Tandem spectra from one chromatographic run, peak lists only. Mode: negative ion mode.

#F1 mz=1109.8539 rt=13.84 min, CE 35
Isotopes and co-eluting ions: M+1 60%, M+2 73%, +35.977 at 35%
strong (>30%): 941.7800
medium (5-30%): 110.9455 122.1423 122.1473 122.1517 141.0042 300.2597 304.7227 598.5383 650.6975

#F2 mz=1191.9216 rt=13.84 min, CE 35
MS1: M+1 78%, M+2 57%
strong (>30%): 1014.8215 1056.8678
medium (5-30%): 113.8789 125.1085 760.5312 998.7803 1013.8188

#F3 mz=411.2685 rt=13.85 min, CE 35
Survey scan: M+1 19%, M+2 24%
strong (>30%): 77.9041 78.9183 137.0207 156.8256 320.1482

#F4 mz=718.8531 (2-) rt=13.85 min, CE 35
strong (>30%): 147.3008 147.3107 147.3200 147.3287 147.3379 173.4005 173.4101 174.9551 242.9425 310.9297 482.2389 672.3575 721.9702 816.1609
medium (5-30%): 147.2832 147.2927 147.3474 147.3981 159.0903 207.2549 257.8790 352.5702 423.9058

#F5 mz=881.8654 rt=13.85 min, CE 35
strong (>30%): 122.0780 135.8313 151.8558 212.8407 247.7800 297.7295 415.3862 436.7248 483.8984 533.1439 703.5601 881.8645

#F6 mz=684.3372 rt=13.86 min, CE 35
strong (>30%): 112.9848 506.3200 638.4163
medium (5-30%): 113.9796 153.2010 298.9965 339.1266

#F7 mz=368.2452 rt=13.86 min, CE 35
strong (>30%): 74.0158 122.0975 224.0759 232.1162 296.0946 324.0925

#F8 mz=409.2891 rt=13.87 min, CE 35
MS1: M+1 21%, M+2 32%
strong (>30%): 70.0298 97.8773 153.1931 173.0450

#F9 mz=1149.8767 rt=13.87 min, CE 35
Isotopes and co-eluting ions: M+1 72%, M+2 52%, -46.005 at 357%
strong (>30%): 1014.8218
medium (5-30%): 110.8821 111.0463 142.0475 147.9000 236.7293 323.6771 390.0798 404.8721 485.8425 576.9611 656.4003 742.5103 998.7899

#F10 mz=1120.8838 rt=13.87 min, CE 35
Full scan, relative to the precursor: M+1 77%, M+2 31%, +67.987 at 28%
strong (>30%): 942.7834
medium (5-30%): 941.7776 1056.8671
weak (<5%): 312.2248 628.3125 813.0891 907.6636

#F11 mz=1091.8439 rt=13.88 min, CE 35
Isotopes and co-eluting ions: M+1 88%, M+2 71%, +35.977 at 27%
strong (>30%): 123.8795 158.0975 229.0715 276.6938 393.1990 481.2140 483.7382 867.1743

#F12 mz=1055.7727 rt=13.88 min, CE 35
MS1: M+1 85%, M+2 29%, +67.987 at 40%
strong (>30%): 112.9850 122.0076 125.8504 128.9314 134.9515 240.8836 259.7101 279.8524 390.2855 481.1613 527.8056 538.5298 569.0894 707.8540 1009.7657

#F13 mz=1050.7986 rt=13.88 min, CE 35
strong (>30%): 121.0360 121.8726 122.9814 132.8312 135.0384 219.0106 231.1501 280.3199 456.4003 493.7625 591.9279 777.7261

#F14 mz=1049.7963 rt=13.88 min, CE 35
strong (>30%): 103.9838 123.0861 126.9960 135.0729 137.9776 220.9197 239.0392 240.1026 260.1246 300.3745 300.8960 302.2752 319.2280 324.1901 432.4705 829.3764

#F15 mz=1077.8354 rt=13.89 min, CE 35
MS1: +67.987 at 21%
strong (>30%): 941.7798
medium (5-30%): 1013.8223
weak (<5%): 345.8453 738.2141 1010.5891

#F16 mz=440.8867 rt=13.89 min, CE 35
strong (>30%): 146.9603 174.9551 304.9124
medium (5-30%): 137.0885 160.0606 207.7796 239.2045 331.6668 347.6881 367.0563 393.7750

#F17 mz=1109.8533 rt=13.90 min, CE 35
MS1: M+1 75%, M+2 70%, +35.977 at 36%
strong (>30%): 941.7803
medium (5-30%): 180.1705 224.9872 251.8329 259.8187 260.9082 855.4201

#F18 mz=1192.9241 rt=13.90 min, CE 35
strong (>30%): 1014.8217 1056.8704
medium (5-30%): 118.1554 119.0409 138.1347 153.8423 159.1887 176.8651 387.8786 435.4639 458.7199 905.4689 985.4479 998.7930 1055.8754

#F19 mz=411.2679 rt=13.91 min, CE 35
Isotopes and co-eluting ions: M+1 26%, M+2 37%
strong (>30%): 78.9184 147.2868 147.2948 147.3042 147.3142 147.3236 147.3319 173.4007 173.4104
medium (5-30%): 68.1264 71.3302 74.9935 97.5970 126.3084 128.5461 147.3422 151.6514 343.6366

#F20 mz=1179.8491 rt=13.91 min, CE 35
strong (>30%): 984.7399 1002.7496
medium (5-30%): 113.0564 122.1566 156.1770 321.3201 372.7053 387.8793 433.2972 710.2943 836.5909

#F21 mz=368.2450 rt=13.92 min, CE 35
strong (>30%): 138.0493 199.0450 224.0756 296.0976 324.0915
medium (5-30%): 66.9247 152.9388 239.0342

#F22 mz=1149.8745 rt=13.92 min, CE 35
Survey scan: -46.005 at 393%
strong (>30%): 1013.8193
medium (5-30%): 122.1426 161.1250 200.0698 209.1026 257.7758 353.3251 752.9261 942.4471 997.7891

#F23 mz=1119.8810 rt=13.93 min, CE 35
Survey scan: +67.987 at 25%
strong (>30%): 941.7797
medium (5-30%): 687.4837 1055.8656

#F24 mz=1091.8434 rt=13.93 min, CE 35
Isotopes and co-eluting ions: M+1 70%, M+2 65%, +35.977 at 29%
strong (>30%): 111.9352 121.9742 126.9174 196.8920 246.3010 255.9646 265.0849 304.9735 331.9809 346.3835 390.0109 393.3950 443.5074 659.9383 726.2091 764.6853 1082.0229

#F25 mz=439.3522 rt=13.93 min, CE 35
strong (>30%): 166.9232 174.9551
medium (5-30%): 76.0328 128.9760 159.8200 161.8525 168.8395 225.1362 234.9106 241.8304 409.8882

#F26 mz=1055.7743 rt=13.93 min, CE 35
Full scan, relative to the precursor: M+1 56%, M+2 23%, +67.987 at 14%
strong (>30%): 122.0751 255.9233 287.8934 292.1140 324.0054 330.7996 364.3714 488.1062 553.2303

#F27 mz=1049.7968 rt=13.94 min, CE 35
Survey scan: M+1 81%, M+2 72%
strong (>30%): 101.9324 103.0696 122.0750 186.0069 216.7765 233.0868 372.3458 423.2224 439.2489 477.0233 621.8578 775.1950 984.9172

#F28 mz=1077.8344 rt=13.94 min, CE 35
strong (>30%): 941.7811
medium (5-30%): 299.7994 391.1315 417.8888 698.7234 941.2335 1013.8210
weak (<5%): 247.0979

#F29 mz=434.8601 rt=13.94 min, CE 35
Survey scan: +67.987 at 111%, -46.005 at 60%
strong (>30%): 68.9888 94.9246 104.9533 134.8606 146.9604 202.1381 230.8991 251.1911 423.3635

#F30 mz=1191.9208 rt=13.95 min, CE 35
strong (>30%): 1013.8187 1055.8668
medium (5-30%): 122.1291 134.0893 146.9053 150.0437 277.6940 315.1706 362.6514 412.1074 625.6062 996.3842 997.7905 1148.3860 1160.5222

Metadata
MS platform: Obitrap ID-X Tribrid
Sample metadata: run type: pooled QC; method: HILIC, negative ESI, metabolomics; material: Bone
Project: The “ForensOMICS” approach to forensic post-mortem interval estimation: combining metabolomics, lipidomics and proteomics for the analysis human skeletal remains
